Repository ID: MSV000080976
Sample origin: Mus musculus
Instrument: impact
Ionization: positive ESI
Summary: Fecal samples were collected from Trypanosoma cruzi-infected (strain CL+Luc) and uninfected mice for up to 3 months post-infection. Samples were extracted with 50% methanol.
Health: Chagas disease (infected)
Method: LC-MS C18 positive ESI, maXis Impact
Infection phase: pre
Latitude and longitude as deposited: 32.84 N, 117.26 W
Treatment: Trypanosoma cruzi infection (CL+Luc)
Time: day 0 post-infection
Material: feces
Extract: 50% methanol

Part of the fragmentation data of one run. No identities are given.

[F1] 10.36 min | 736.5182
mz:99.085 ab:52.1
mz:117.095 ab:65.0
mz:133.089 ab:38.0
mz:157.126 ab:52.8
mz:175.137 ab:47.5
mz:402.257 ab:39.8
mz:424.274 ab:38.1
mz:439.280 ab:40.2
mz:454.287 ab:39.6
mz:483.313 ab:44.5
mz:511.333 ab:38.3
mz:621.416 ab:37.5
mz:721.488 ab:67.6
mz:721.824 ab:67.4
mz:732.754 ab:38.7
mz:732.994 ab:100.0
mz:733.240 ab:73.8
mz:733.512 ab:47.6

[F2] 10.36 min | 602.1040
mz:117.095 ab:59.8
mz:175.136 ab:35.9
mz:313.203 ab:35.4
mz:331.212 ab:27.6
mz:351.228 ab:39.6
mz:371.243 ab:36.1
mz:380.247 ab:56.5
mz:389.254 ab:88.8
mz:409.271 ab:68.6
mz:409.774 ab:35.6
mz:438.293 ab:77.5
mz:438.793 ab:41.0
mz:447.296 ab:100.0
mz:467.311 ab:70.2
mz:496.334 ab:52.0
mz:505.337 ab:49.9
mz:525.353 ab:28.1
mz:563.375 ab:30.1

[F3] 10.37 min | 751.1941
mz:87.049 ab:41.9
mz:115.079 ab:44.8
mz:117.095 ab:55.1
mz:157.126 ab:39.4
mz:175.138 ab:53.2
mz:389.243 ab:65.1
mz:447.287 ab:63.5
mz:476.295 ab:39.5
mz:505.328 ab:69.6
mz:563.372 ab:72.1
mz:621.414 ab:71.1
mz:679.462 ab:54.6
mz:721.821 ab:57.2
mz:722.156 ab:41.1
mz:736.162 ab:100.0
mz:736.497 ab:78.2
mz:736.833 ab:42.7
mz:737.503 ab:70.3

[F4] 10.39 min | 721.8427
mz:87.049 ab:45.5
mz:99.085 ab:51.4
mz:108.091 ab:46.3
mz:115.081 ab:45.0
mz:117.096 ab:100.0
mz:157.126 ab:68.9
mz:175.138 ab:54.0
mz:233.180 ab:42.4
mz:389.250 ab:50.4
mz:405.243 ab:43.0
mz:438.292 ab:42.2
mz:447.292 ab:56.9
mz:504.334 ab:41.8
mz:621.415 ab:43.4
mz:672.795 ab:47.4
mz:679.460 ab:43.7
mz:709.473 ab:40.7
mz:719.220 ab:47.2

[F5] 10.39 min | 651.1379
mz:175.137 ab:47.8
mz:361.222 ab:51.9
mz:366.232 ab:49.7
mz:380.249 ab:50.2
mz:389.252 ab:67.9
mz:395.252 ab:67.2
mz:409.269 ab:49.0
mz:419.264 ab:59.2
mz:424.275 ab:88.2
mz:438.290 ab:61.9
mz:447.298 ab:77.6
mz:453.297 ab:75.2
mz:453.798 ab:50.7
mz:467.310 ab:53.2
mz:482.319 ab:52.7
mz:505.338 ab:51.7
mz:511.339 ab:49.1
mz:649.426 ab:100.0

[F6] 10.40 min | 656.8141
mz:117.096 ab:89.5
mz:380.249 ab:56.2
mz:389.251 ab:95.8
mz:395.254 ab:55.9
mz:409.269 ab:73.4
mz:419.265 ab:71.8
mz:424.277 ab:70.6
mz:447.292 ab:97.9
mz:453.296 ab:65.4
mz:477.303 ab:60.4
mz:482.317 ab:61.3
mz:505.334 ab:96.6
mz:563.378 ab:76.3
mz:621.420 ab:86.5
mz:651.429 ab:70.1
mz:653.442 ab:100.0
mz:653.777 ab:90.8
mz:654.456 ab:57.8

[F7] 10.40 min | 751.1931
mz:117.095 ab:46.4
mz:175.135 ab:29.4
mz:349.185 ab:30.1
mz:389.251 ab:29.3
mz:438.289 ab:28.9
mz:447.290 ab:41.9
mz:505.328 ab:52.6
mz:534.340 ab:27.0
mz:563.368 ab:43.8
mz:621.414 ab:30.6
mz:679.463 ab:41.2
mz:721.481 ab:49.0
mz:721.825 ab:67.5
mz:722.155 ab:38.1
mz:736.165 ab:100.0
mz:736.497 ab:66.0
mz:737.501 ab:47.0
mz:747.500 ab:28.0

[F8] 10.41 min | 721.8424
mz:117.096 ab:100.0
mz:133.090 ab:70.9
mz:389.251 ab:56.6
mz:432.273 ab:65.5
mz:433.279 ab:57.1
mz:446.284 ab:47.3
mz:447.294 ab:93.3
mz:461.295 ab:55.0
mz:490.313 ab:72.3
mz:496.334 ab:58.4
mz:505.336 ab:62.7
mz:563.379 ab:57.3
mz:679.463 ab:54.4
mz:719.474 ab:56.9

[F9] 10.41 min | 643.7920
mz:99.085 ab:23.7
mz:108.090 ab:26.1
mz:117.095 ab:62.8
mz:157.125 ab:23.4
mz:175.137 ab:35.0
mz:389.250 ab:43.1
mz:431.278 ab:21.0
mz:433.278 ab:24.2
mz:447.293 ab:36.4
mz:489.321 ab:22.8
mz:505.338 ab:35.2
mz:563.373 ab:26.8
mz:621.420 ab:27.0
mz:640.931 ab:61.4
mz:641.185 ab:100.0
mz:641.437 ab:89.3
mz:641.688 ab:36.9
mz:641.937 ab:25.1

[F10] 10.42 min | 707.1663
mz:87.048 ab:56.5
mz:99.085 ab:58.4
mz:115.080 ab:53.1
mz:117.095 ab:100.0
mz:133.090 ab:54.7
mz:157.126 ab:66.2
mz:175.136 ab:91.5
mz:389.256 ab:42.1
mz:395.253 ab:47.2
mz:419.267 ab:42.3
mz:424.273 ab:55.6
mz:447.297 ab:87.1
mz:453.290 ab:57.5
mz:505.335 ab:58.9
mz:593.387 ab:44.7
mz:651.431 ab:47.0
mz:679.461 ab:50.7
mz:705.497 ab:94.8

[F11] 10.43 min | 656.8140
mz:117.094 ab:55.3
mz:361.223 ab:41.3
mz:389.251 ab:48.8
mz:395.252 ab:35.3
mz:409.271 ab:36.8
mz:419.262 ab:57.1
mz:438.288 ab:36.0
mz:447.296 ab:50.5
mz:453.297 ab:57.0
mz:467.310 ab:43.4
mz:477.301 ab:36.0
mz:505.338 ab:45.0
mz:563.377 ab:46.6
mz:651.427 ab:36.7
mz:653.437 ab:100.0
mz:653.685 ab:45.6
mz:653.774 ab:60.7
mz:654.111 ab:49.3

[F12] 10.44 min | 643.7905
mz:117.095 ab:33.7
mz:175.136 ab:27.6
mz:375.238 ab:24.7
mz:389.253 ab:36.2
mz:431.280 ab:31.3
mz:433.282 ab:25.9
mz:447.294 ab:48.1
mz:460.308 ab:28.8
mz:491.319 ab:24.2
mz:505.338 ab:36.1
mz:549.364 ab:24.7
mz:563.374 ab:26.8
mz:607.403 ab:25.3
mz:621.421 ab:33.3
mz:640.935 ab:59.5
mz:641.184 ab:100.0
mz:641.437 ab:87.3
mz:641.687 ab:35.3

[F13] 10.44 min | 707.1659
mz:87.050 ab:53.1
mz:115.080 ab:73.6
mz:117.096 ab:100.0
mz:157.127 ab:72.5
mz:175.135 ab:86.8
mz:389.251 ab:51.2
mz:410.257 ab:62.4
mz:431.285 ab:50.1
mz:438.293 ab:51.8
mz:439.281 ab:61.4
mz:447.295 ab:83.2
mz:497.322 ab:63.5
mz:505.333 ab:72.1
mz:563.373 ab:87.7
mz:621.418 ab:50.4
mz:679.463 ab:60.1
mz:681.442 ab:55.1
mz:705.492 ab:57.8

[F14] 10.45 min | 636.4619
mz:117.095 ab:90.0
mz:313.204 ab:46.2
mz:344.219 ab:46.5
mz:373.241 ab:79.4
mz:375.238 ab:64.4
mz:380.249 ab:73.1
mz:389.253 ab:69.0
mz:402.261 ab:100.0
mz:409.270 ab:78.5
mz:431.285 ab:77.2
mz:433.279 ab:84.6
mz:438.286 ab:72.2
mz:447.296 ab:65.7
mz:460.304 ab:76.0
mz:460.806 ab:45.3
mz:467.313 ab:57.9
mz:489.323 ab:66.5
mz:505.337 ab:47.5

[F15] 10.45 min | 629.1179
mz:99.084 ab:25.6
mz:108.090 ab:34.1
mz:115.079 ab:29.1
mz:117.094 ab:56.5
mz:157.125 ab:24.7
mz:175.137 ab:53.5
mz:186.128 ab:25.4
mz:233.179 ab:25.7
mz:331.213 ab:24.3
mz:389.256 ab:40.0
mz:409.267 ab:24.7
mz:447.296 ab:59.4
mz:448.297 ab:26.6
mz:467.310 ab:26.3
mz:505.335 ab:53.0
mz:563.376 ab:51.0
mz:621.417 ab:39.8
mz:627.414 ab:100.0

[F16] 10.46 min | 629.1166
mz:87.049 ab:42.3
mz:108.090 ab:64.3
mz:115.080 ab:33.6
mz:117.095 ab:69.0
mz:157.127 ab:57.4
mz:175.138 ab:51.4
mz:233.178 ab:42.7
mz:331.210 ab:43.7
mz:371.241 ab:44.2
mz:380.246 ab:41.1
mz:389.255 ab:92.0
mz:409.272 ab:38.4
mz:438.290 ab:45.1
mz:447.293 ab:88.3
mz:505.335 ab:88.6
mz:563.379 ab:62.6
mz:621.423 ab:72.7
mz:627.413 ab:100.0

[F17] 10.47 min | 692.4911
mz:99.086 ab:34.5
mz:108.090 ab:29.8
mz:117.096 ab:59.2
mz:157.126 ab:42.0
mz:175.136 ab:46.9
mz:233.176 ab:43.8
mz:389.254 ab:35.6
mz:417.270 ab:28.7
mz:447.294 ab:37.9
mz:463.289 ab:37.5
mz:475.309 ab:42.2
mz:504.328 ab:29.3
mz:621.420 ab:40.3
mz:672.792 ab:29.8
mz:679.454 ab:34.6
mz:688.966 ab:100.0
mz:689.214 ab:55.8
mz:689.464 ab:98.4

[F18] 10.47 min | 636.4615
mz:117.096 ab:57.7
mz:175.137 ab:56.2
mz:373.238 ab:52.8
mz:375.238 ab:48.5
mz:380.248 ab:50.8
mz:389.256 ab:58.9
mz:402.263 ab:57.5
mz:409.267 ab:63.3
mz:409.772 ab:40.0
mz:431.282 ab:90.4
mz:433.280 ab:60.7
mz:438.290 ab:62.8
mz:447.294 ab:60.1
mz:460.304 ab:100.0
mz:467.309 ab:50.4
mz:489.323 ab:60.1
mz:496.333 ab:44.8
mz:505.334 ab:38.6

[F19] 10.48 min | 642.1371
mz:117.095 ab:63.7
mz:175.138 ab:55.4
mz:375.237 ab:64.4
mz:389.252 ab:68.9
mz:402.259 ab:69.9
mz:409.267 ab:77.7
mz:433.279 ab:53.9
mz:438.290 ab:64.2
mz:447.297 ab:95.2
mz:460.303 ab:55.9
mz:491.323 ab:53.1
mz:505.338 ab:82.5
mz:563.379 ab:79.6
mz:607.401 ab:55.0
mz:621.418 ab:100.0
mz:638.924 ab:54.8
mz:639.102 ab:67.4
mz:639.440 ab:64.8

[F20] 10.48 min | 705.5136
mz:99.085 ab:17.4
mz:117.096 ab:23.3
mz:389.250 ab:21.7
mz:410.260 ab:18.8
mz:438.294 ab:15.9
mz:439.282 ab:15.8
mz:447.292 ab:25.5
mz:468.305 ab:20.6
mz:497.327 ab:15.7
mz:505.337 ab:25.9
mz:563.374 ab:16.7
mz:621.421 ab:18.4
mz:679.463 ab:21.0
mz:701.801 ab:67.7
mz:702.136 ab:100.0
mz:702.472 ab:86.2
mz:702.807 ab:44.7
mz:703.143 ab:17.7

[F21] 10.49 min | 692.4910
mz:87.048 ab:32.7
mz:99.086 ab:33.9
mz:108.090 ab:31.0
mz:117.096 ab:77.5
mz:157.126 ab:34.8
mz:175.136 ab:36.4
mz:389.254 ab:45.0
mz:409.267 ab:38.4
mz:417.266 ab:38.1
mz:447.296 ab:58.1
mz:475.306 ab:34.1
mz:505.334 ab:48.8
mz:563.378 ab:49.9
mz:621.420 ab:40.3
mz:679.462 ab:50.6
mz:688.967 ab:100.0
mz:689.215 ab:61.0
mz:689.467 ab:60.1

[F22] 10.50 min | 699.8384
mz:117.095 ab:82.1
mz:175.137 ab:63.5
mz:380.248 ab:63.6
mz:389.254 ab:71.4
mz:409.267 ab:61.1
mz:410.262 ab:67.4
mz:438.291 ab:73.8
mz:439.281 ab:98.1
mz:447.296 ab:83.6
mz:468.302 ab:77.9
mz:497.326 ab:78.0
mz:505.334 ab:72.0
mz:526.345 ab:80.9
mz:643.438 ab:89.9
mz:643.774 ab:100.0
mz:677.460 ab:79.0
mz:677.794 ab:81.0
mz:697.461 ab:80.2

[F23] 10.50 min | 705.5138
mz:117.096 ab:14.3
mz:175.137 ab:17.4
mz:389.251 ab:22.7
mz:438.289 ab:19.1
mz:439.278 ab:16.8
mz:447.295 ab:18.7
mz:467.312 ab:14.0
mz:468.302 ab:21.0
mz:497.322 ab:18.4
mz:505.336 ab:27.6
mz:526.345 ab:16.7
mz:621.417 ab:16.1
mz:679.461 ab:20.7
mz:681.438 ab:14.2
mz:701.802 ab:75.4
mz:702.136 ab:100.0
mz:702.473 ab:84.4
mz:702.808 ab:40.5

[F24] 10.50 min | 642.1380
mz:117.096 ab:83.8
mz:175.137 ab:63.0
mz:373.239 ab:59.4
mz:375.238 ab:88.2
mz:389.252 ab:79.3
mz:409.272 ab:62.8
mz:431.281 ab:80.7
mz:433.276 ab:77.1
mz:438.290 ab:58.8
mz:447.292 ab:100.0
mz:467.312 ab:73.7
mz:505.334 ab:91.0
mz:563.376 ab:78.4
mz:621.422 ab:93.8
mz:638.768 ab:76.2
mz:639.103 ab:63.9
mz:639.429 ab:65.4

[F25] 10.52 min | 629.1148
mz:117.095 ab:44.7
mz:175.137 ab:47.4
mz:380.248 ab:52.6
mz:389.253 ab:83.1
mz:409.270 ab:51.2
mz:438.290 ab:78.8
mz:447.294 ab:100.0
mz:467.310 ab:58.6
mz:505.336 ab:86.6
mz:563.377 ab:83.3
mz:621.418 ab:89.3
mz:622.426 ab:42.5

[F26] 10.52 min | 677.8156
mz:117.095 ab:54.1
mz:175.134 ab:47.3
mz:186.127 ab:31.0
mz:233.177 ab:33.4
mz:389.253 ab:39.0
mz:419.264 ab:31.7
mz:447.297 ab:44.9
mz:482.315 ab:39.3
mz:505.338 ab:32.6
mz:563.380 ab:33.9
mz:658.112 ab:27.7
mz:674.211 ab:28.0
mz:674.456 ab:40.8
mz:674.947 ab:95.2
mz:675.196 ab:100.0
mz:675.446 ab:80.0
mz:675.698 ab:55.1
mz:675.949 ab:38.8

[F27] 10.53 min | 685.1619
mz:117.095 ab:79.5
mz:380.247 ab:74.6
mz:388.245 ab:100.0
mz:389.251 ab:72.0
mz:405.247 ab:61.4
mz:409.267 ab:86.5
mz:417.268 ab:78.0
mz:438.291 ab:78.9
mz:446.289 ab:79.5
mz:446.789 ab:60.0
mz:447.295 ab:92.9
mz:467.311 ab:55.6
mz:475.308 ab:78.2
mz:496.334 ab:55.4
mz:504.328 ab:55.5
mz:505.338 ab:52.1
mz:533.350 ab:64.6
mz:562.370 ab:60.3

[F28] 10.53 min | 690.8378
mz:117.095 ab:22.5
mz:175.137 ab:18.7
mz:389.253 ab:21.4
mz:447.293 ab:33.8
mz:475.305 ab:18.2
mz:496.330 ab:18.1
mz:504.331 ab:21.7
mz:505.338 ab:25.1
mz:563.376 ab:27.4
mz:621.422 ab:20.4
mz:687.128 ab:22.6
mz:687.462 ab:49.0
mz:687.795 ab:48.5
mz:688.132 ab:23.2
mz:688.466 ab:83.9
mz:688.717 ab:100.0
mz:688.965 ab:79.0
mz:689.218 ab:48.5

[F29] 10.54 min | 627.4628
mz:117.095 ab:58.4
mz:313.203 ab:33.0
mz:331.213 ab:33.0
mz:371.246 ab:28.4
mz:380.248 ab:51.8
mz:389.253 ab:78.2
mz:409.270 ab:60.8
mz:438.290 ab:54.9
mz:438.793 ab:29.9
mz:447.294 ab:99.7
mz:467.310 ab:46.8
mz:496.335 ab:32.1
mz:505.337 ab:82.5
mz:506.339 ab:28.3
mz:525.358 ab:30.0
mz:563.379 ab:63.5
mz:621.420 ab:100.0
mz:624.424 ab:39.3

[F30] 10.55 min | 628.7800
mz:117.096 ab:41.1
mz:389.252 ab:69.2
mz:409.271 ab:43.8
mz:438.295 ab:53.2
mz:447.295 ab:100.0
mz:467.311 ab:56.5
mz:505.335 ab:81.0
mz:563.378 ab:82.7
mz:621.419 ab:66.3

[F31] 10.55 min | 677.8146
mz:87.049 ab:31.2
mz:117.095 ab:49.0
mz:175.137 ab:36.5
mz:380.250 ab:37.1
mz:389.255 ab:32.2
mz:409.266 ab:31.8
mz:424.273 ab:31.4
mz:447.295 ab:53.8
mz:453.295 ab:36.4
mz:505.339 ab:39.7
mz:511.338 ab:31.0
mz:540.359 ab:31.3
mz:563.380 ab:37.5
mz:621.421 ab:33.1
mz:674.945 ab:61.3
mz:675.196 ab:100.0
mz:675.445 ab:72.7
mz:675.700 ab:40.2

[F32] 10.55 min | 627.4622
mz:117.096 ab:32.0
mz:186.127 ab:30.0
mz:313.204 ab:29.2
mz:331.211 ab:39.6
mz:351.228 ab:41.6
mz:380.248 ab:41.3
mz:389.253 ab:83.4
mz:409.270 ab:48.9
mz:438.292 ab:62.9
mz:447.295 ab:100.0
mz:467.311 ab:44.5
mz:496.331 ab:33.4
mz:505.334 ab:88.3
mz:506.340 ab:30.0
mz:563.377 ab:96.2
mz:621.420 ab:85.8
mz:622.424 ab:36.2
mz:624.420 ab:38.8

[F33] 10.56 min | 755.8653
mz:117.096 ab:69.1
mz:157.125 ab:72.8
mz:175.137 ab:86.2
mz:417.265 ab:59.1
mz:432.272 ab:71.9
mz:447.291 ab:71.6
mz:460.301 ab:67.5
mz:621.411 ab:60.9
mz:653.404 ab:63.4
mz:677.463 ab:72.5
mz:677.794 ab:94.4
mz:692.138 ab:90.6
mz:707.146 ab:60.6
mz:707.477 ab:69.1
mz:711.458 ab:63.1
mz:740.834 ab:77.5
mz:741.165 ab:100.0
mz:753.493 ab:57.5

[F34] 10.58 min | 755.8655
mz:99.084 ab:51.0
mz:117.094 ab:47.4
mz:157.127 ab:58.1
mz:175.138 ab:79.2
mz:389.258 ab:41.3
mz:396.242 ab:49.6
mz:447.292 ab:44.6
mz:460.302 ab:46.2
mz:461.296 ab:43.7
mz:511.333 ab:50.0
mz:541.348 ab:58.7
mz:677.454 ab:54.0
mz:677.793 ab:100.0
mz:678.137 ab:77.7
mz:692.132 ab:51.4
mz:725.467 ab:42.9
mz:740.837 ab:92.3
mz:741.166 ab:78.2

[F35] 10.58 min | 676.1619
mz:117.096 ab:68.8
mz:380.249 ab:57.3
mz:389.251 ab:70.1
mz:409.272 ab:66.3
mz:419.263 ab:64.9
mz:424.275 ab:75.9
mz:438.291 ab:73.5
mz:447.293 ab:84.7
mz:505.340 ab:74.3
mz:511.340 ab:69.4
mz:563.379 ab:66.8
mz:593.386 ab:60.6
mz:651.430 ab:77.2
mz:673.127 ab:100.0
mz:673.465 ab:96.8
mz:673.712 ab:78.4
mz:673.959 ab:86.2
mz:674.212 ab:60.1

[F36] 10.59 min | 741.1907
mz:99.086 ab:88.9
mz:115.080 ab:79.1
mz:117.096 ab:75.2
mz:389.252 ab:61.6
mz:419.263 ab:75.7
mz:431.288 ab:60.7
mz:446.289 ab:77.7
mz:490.314 ab:62.7
mz:621.422 ab:70.6
mz:677.462 ab:61.3
mz:677.796 ab:85.1
mz:678.123 ab:60.4
mz:692.137 ab:93.2
mz:692.469 ab:100.0
mz:692.807 ab:72.0
mz:721.487 ab:84.5
mz:737.500 ab:84.1
mz:738.494 ab:66.7

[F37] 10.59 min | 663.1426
mz:108.090 ab:88.9
mz:117.095 ab:100.0
mz:137.109 ab:61.2
mz:157.126 ab:70.7
mz:175.136 ab:95.1
mz:233.180 ab:53.4
mz:389.251 ab:70.2
mz:433.278 ab:43.8
mz:447.296 ab:79.1
mz:467.310 ab:50.7
mz:477.310 ab:45.8
mz:489.323 ab:49.1
mz:505.340 ab:77.0
mz:563.379 ab:71.8
mz:621.425 ab:64.0
mz:643.446 ab:70.2
mz:643.780 ab:64.9
mz:661.467 ab:92.7

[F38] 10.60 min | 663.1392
mz:87.051 ab:54.0
mz:99.085 ab:46.1
mz:108.092 ab:47.1
mz:115.079 ab:40.3
mz:117.096 ab:74.4
mz:157.109 ab:43.9
mz:157.126 ab:45.0
mz:175.137 ab:83.3
mz:233.180 ab:54.0
mz:389.252 ab:64.6
mz:402.265 ab:39.1
mz:409.269 ab:54.6
mz:447.294 ab:75.1
mz:505.336 ab:80.7
mz:563.377 ab:51.0
mz:621.423 ab:88.7
mz:643.440 ab:55.7
mz:661.470 ab:100.0

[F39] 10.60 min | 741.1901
mz:117.096 ab:84.8
mz:133.091 ab:71.9
mz:389.252 ab:52.7
mz:431.280 ab:46.0
mz:438.291 ab:68.2
mz:446.286 ab:48.4
mz:447.296 ab:52.0
mz:453.295 ab:46.0
mz:477.308 ab:44.8
mz:505.336 ab:62.9
mz:533.348 ab:43.5
mz:677.468 ab:61.0
mz:679.458 ab:50.1
mz:721.490 ab:73.3
mz:726.485 ab:52.0
mz:737.505 ab:100.0
mz:738.504 ab:46.0
mz:739.499 ab:46.9

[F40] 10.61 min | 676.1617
mz:117.095 ab:58.6
mz:389.252 ab:66.2
mz:419.261 ab:54.2
mz:424.274 ab:61.4
mz:438.288 ab:69.3
mz:447.294 ab:90.1
mz:453.297 ab:83.6
mz:482.319 ab:61.6
mz:505.339 ab:73.0
mz:563.377 ab:73.6
mz:593.388 ab:57.2
mz:621.417 ab:84.3
mz:651.433 ab:54.1
mz:673.125 ab:89.6
mz:673.466 ab:80.5
mz:673.714 ab:68.7
mz:673.960 ab:100.0
mz:674.212 ab:74.0

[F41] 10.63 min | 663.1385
mz:99.085 ab:43.9
mz:117.095 ab:100.0
mz:175.138 ab:47.3
mz:389.254 ab:49.2
mz:409.270 ab:53.8
mz:431.282 ab:62.9
mz:433.279 ab:65.8
mz:447.294 ab:65.4
mz:460.306 ab:57.0
mz:467.311 ab:41.0
mz:505.335 ab:52.6
mz:549.360 ab:45.6
mz:563.379 ab:50.7
mz:621.423 ab:49.0
mz:661.467 ab:53.2

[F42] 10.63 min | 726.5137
mz:117.095 ab:92.8
mz:380.251 ab:51.9
mz:389.254 ab:53.6
mz:395.250 ab:43.9
mz:409.270 ab:56.4
mz:424.274 ab:55.0
mz:438.290 ab:48.9
mz:477.308 ab:43.9
mz:497.321 ab:47.4
mz:505.340 ab:47.8
mz:651.435 ab:46.6
mz:677.464 ab:71.7
mz:677.801 ab:92.4
mz:678.126 ab:56.7
mz:706.817 ab:74.3
mz:710.480 ab:55.4
mz:722.977 ab:79.3
mz:723.492 ab:100.0

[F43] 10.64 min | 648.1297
mz:87.048 ab:25.5
mz:115.079 ab:25.0
mz:117.096 ab:55.9
mz:157.125 ab:30.4
mz:175.137 ab:32.8
mz:233.177 ab:35.8
mz:380.250 ab:25.4
mz:389.254 ab:36.5
mz:409.271 ab:38.7
mz:447.296 ab:54.4
mz:505.335 ab:47.0
mz:563.378 ab:36.0
mz:621.423 ab:34.5
mz:628.763 ab:57.6
mz:629.101 ab:100.0
mz:629.440 ab:40.3
mz:644.437 ab:36.8
mz:644.779 ab:37.0

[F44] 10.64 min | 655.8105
mz:117.096 ab:31.7
mz:375.237 ab:32.0
mz:380.251 ab:29.7
mz:389.253 ab:29.3
mz:402.262 ab:42.6
mz:409.270 ab:31.4
mz:431.283 ab:42.9
mz:438.289 ab:39.3
mz:447.298 ab:46.7
mz:460.303 ab:39.7
mz:467.313 ab:35.0
mz:489.325 ab:38.1
mz:652.200 ab:29.4
mz:652.444 ab:45.9
mz:652.936 ab:70.7
mz:653.185 ab:87.8
mz:653.432 ab:100.0
mz:653.686 ab:40.9

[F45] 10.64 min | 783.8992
mz:117.095 ab:18.0
mz:175.138 ab:15.8
mz:380.250 ab:14.3
mz:409.275 ab:18.8
mz:438.293 ab:16.3
mz:447.295 ab:21.2
mz:467.311 ab:29.0
mz:467.814 ab:15.2
mz:496.332 ab:24.7
mz:525.356 ab:21.6
mz:525.856 ab:15.8
mz:554.377 ab:13.8
mz:726.162 ab:74.1
mz:726.496 ab:100.0
mz:726.830 ab:75.2
mz:727.163 ab:33.4
mz:740.839 ab:15.2
mz:741.179 ab:23.4

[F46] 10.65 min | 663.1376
mz:117.095 ab:57.1
mz:389.254 ab:87.3
mz:409.270 ab:56.0
mz:431.282 ab:57.2
mz:433.276 ab:60.4
mz:447.293 ab:100.0
mz:460.303 ab:64.2
mz:467.311 ab:77.8
mz:489.321 ab:58.0
mz:491.322 ab:68.2
mz:496.334 ab:58.3
mz:505.338 ab:71.4
mz:563.379 ab:88.3
mz:621.417 ab:99.5

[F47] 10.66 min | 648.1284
mz:108.089 ab:48.8
mz:115.079 ab:38.8
mz:117.095 ab:69.9
mz:175.137 ab:46.9
mz:186.130 ab:34.7
mz:233.177 ab:34.1
mz:313.202 ab:33.1
mz:380.248 ab:46.6
mz:389.253 ab:75.5
mz:409.268 ab:61.2
mz:438.292 ab:72.2
mz:447.293 ab:100.0
mz:496.334 ab:36.8
mz:505.339 ab:65.8
mz:563.383 ab:64.6
mz:621.426 ab:62.7
mz:628.760 ab:51.0
mz:629.094 ab:45.1

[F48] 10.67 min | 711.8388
mz:117.096 ab:35.0
mz:447.290 ab:19.5
mz:496.331 ab:25.6
mz:504.329 ab:18.0
mz:621.416 ab:24.2
mz:662.788 ab:28.9
mz:663.121 ab:23.1
mz:663.455 ab:24.0
mz:663.799 ab:18.9
mz:679.458 ab:20.1
mz:692.140 ab:26.7
mz:692.476 ab:30.7
mz:692.813 ab:31.4
mz:699.472 ab:18.2
mz:709.148 ab:19.0
mz:709.480 ab:20.8
mz:709.987 ab:64.3
mz:710.235 ab:100.0

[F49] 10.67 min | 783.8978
mz:157.125 ab:9.7
mz:380.251 ab:14.6
mz:389.255 ab:10.3
mz:409.267 ab:14.1
mz:409.779 ab:10.3
mz:438.288 ab:11.5
mz:467.311 ab:21.4
mz:467.812 ab:9.8
mz:496.330 ab:18.7
mz:525.355 ab:17.1
mz:554.375 ab:10.4
mz:583.396 ab:9.9
mz:726.158 ab:85.1
mz:726.493 ab:100.0
mz:726.824 ab:43.1
mz:727.158 ab:25.1
mz:741.175 ab:11.6
mz:741.508 ab:15.0

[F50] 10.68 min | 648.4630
mz:117.094 ab:53.9
mz:175.137 ab:50.5
mz:233.177 ab:35.9
mz:313.201 ab:36.5
mz:371.243 ab:38.0
mz:380.245 ab:46.8
mz:389.253 ab:77.1
mz:409.270 ab:71.4
mz:409.771 ab:45.2
mz:438.290 ab:56.9
mz:438.791 ab:37.4
mz:447.294 ab:100.0
mz:467.310 ab:67.0
mz:496.334 ab:43.9
mz:505.336 ab:89.0
mz:525.355 ab:40.4
mz:563.381 ab:66.3
mz:621.421 ab:74.3

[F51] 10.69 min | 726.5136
mz:117.096 ab:60.4
mz:389.250 ab:70.4
mz:409.272 ab:68.2
mz:438.291 ab:70.4
mz:439.282 ab:85.4
mz:468.305 ab:100.0
mz:496.325 ab:66.4
mz:497.322 ab:77.3
mz:497.826 ab:63.0
mz:505.339 ab:72.1
mz:584.379 ab:61.3
mz:679.460 ab:64.3
mz:711.482 ab:67.1
mz:724.995 ab:71.2

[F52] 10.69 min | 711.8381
mz:117.094 ab:51.2
mz:157.126 ab:29.3
mz:175.135 ab:26.3
mz:380.249 ab:24.5
mz:388.248 ab:31.8
mz:389.257 ab:27.0
mz:417.267 ab:23.1
mz:438.291 ab:31.5
mz:446.286 ab:23.8
mz:447.293 ab:43.5
mz:504.330 ab:27.1
mz:563.377 ab:26.0
mz:662.789 ab:24.1
mz:663.119 ab:33.8
mz:679.464 ab:25.4
mz:709.469 ab:31.1
mz:709.982 ab:76.0
mz:710.239 ab:100.0

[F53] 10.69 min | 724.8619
mz:117.095 ab:14.7
mz:175.136 ab:15.6
mz:389.250 ab:22.0
mz:439.288 ab:16.1
mz:447.293 ab:21.8
mz:468.302 ab:20.5
mz:497.322 ab:21.1
mz:505.334 ab:15.6
mz:555.366 ab:16.2
mz:679.466 ab:15.1
mz:681.444 ab:16.0
mz:721.148 ab:67.3
mz:721.238 ab:19.3
mz:721.485 ab:100.0
mz:721.742 ab:24.0
mz:721.820 ab:59.9
mz:722.155 ab:27.6
mz:722.487 ab:30.9

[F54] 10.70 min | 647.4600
mz:117.096 ab:40.3
mz:233.180 ab:27.4
mz:313.202 ab:30.4
mz:380.248 ab:31.8
mz:380.752 ab:30.0
mz:389.253 ab:68.4
mz:409.267 ab:56.5
mz:438.287 ab:49.5
mz:447.294 ab:100.0
mz:467.310 ab:57.9
mz:467.812 ab:29.9
mz:505.338 ab:66.5
mz:525.347 ab:37.3
mz:563.377 ab:59.7
mz:621.417 ab:71.0
mz:644.108 ab:30.9
mz:645.682 ab:37.8
mz:645.931 ab:32.3

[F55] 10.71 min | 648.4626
mz:117.095 ab:58.5
mz:175.136 ab:45.6
mz:313.200 ab:35.6
mz:380.248 ab:54.8
mz:389.254 ab:72.0
mz:409.268 ab:58.8
mz:438.289 ab:53.1
mz:447.294 ab:100.0
mz:467.312 ab:56.6
mz:496.332 ab:38.3
mz:505.335 ab:81.2
mz:563.379 ab:70.9
mz:621.418 ab:65.3
mz:645.931 ab:43.5

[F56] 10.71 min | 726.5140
mz:117.095 ab:77.7
mz:175.136 ab:54.9
mz:409.269 ab:62.1
mz:438.288 ab:59.5
mz:439.280 ab:77.9
mz:447.293 ab:97.7
mz:467.305 ab:61.7
mz:468.299 ab:74.0
mz:496.336 ab:55.2
mz:497.325 ab:68.3
mz:505.340 ab:63.0
mz:526.342 ab:70.6
mz:555.365 ab:76.2
mz:621.422 ab:71.3
mz:679.461 ab:64.2
mz:711.490 ab:93.0
mz:711.813 ab:100.0
mz:724.988 ab:75.5

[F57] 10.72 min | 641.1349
mz:117.096 ab:50.4
mz:175.136 ab:36.8
mz:313.199 ab:28.0
mz:331.212 ab:27.3
mz:351.228 ab:41.9
mz:380.247 ab:63.3
mz:389.252 ab:71.2
mz:409.269 ab:100.0
mz:409.771 ab:31.9
mz:438.292 ab:92.9
mz:438.793 ab:37.1
mz:447.292 ab:67.8
mz:467.310 ab:74.8
mz:467.812 ab:31.2
mz:496.331 ab:69.9
mz:496.832 ab:34.5
mz:505.335 ab:34.0
mz:525.352 ab:38.8

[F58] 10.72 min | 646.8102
mz:117.095 ab:49.8
mz:175.136 ab:35.5
mz:313.201 ab:29.0
mz:380.248 ab:46.1
mz:389.252 ab:75.0
mz:409.269 ab:41.6
mz:438.289 ab:62.5
mz:438.789 ab:39.1
mz:447.294 ab:100.0
mz:467.313 ab:49.8
mz:467.811 ab:28.2
mz:496.331 ab:38.0
mz:505.337 ab:65.5
mz:525.351 ab:28.7
mz:563.380 ab:56.4
mz:621.418 ab:73.0
mz:643.441 ab:38.0
mz:643.770 ab:46.5

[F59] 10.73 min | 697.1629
mz:117.095 ab:76.8
mz:132.105 ab:46.1
mz:157.126 ab:45.9
mz:389.253 ab:53.9
mz:424.276 ab:49.6
mz:438.289 ab:66.2
mz:447.295 ab:69.1
mz:453.296 ab:82.0
mz:482.315 ab:48.7
mz:648.115 ab:46.8
mz:648.440 ab:41.2
mz:677.459 ab:100.0
mz:677.798 ab:55.3
mz:678.132 ab:49.2
mz:678.459 ab:78.2
mz:678.698 ab:56.2
mz:678.954 ab:48.1
mz:679.459 ab:52.1

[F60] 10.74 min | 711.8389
mz:117.096 ab:46.5
mz:388.247 ab:37.6
mz:389.254 ab:43.6
mz:409.269 ab:38.9
mz:417.270 ab:56.7
mz:438.289 ab:56.3
mz:446.289 ab:42.8
mz:447.293 ab:43.4
mz:475.305 ab:65.8
mz:504.328 ab:49.8
mz:505.335 ab:53.1
mz:621.422 ab:51.9
mz:679.460 ab:47.4
mz:709.982 ab:67.6
mz:710.239 ab:100.0
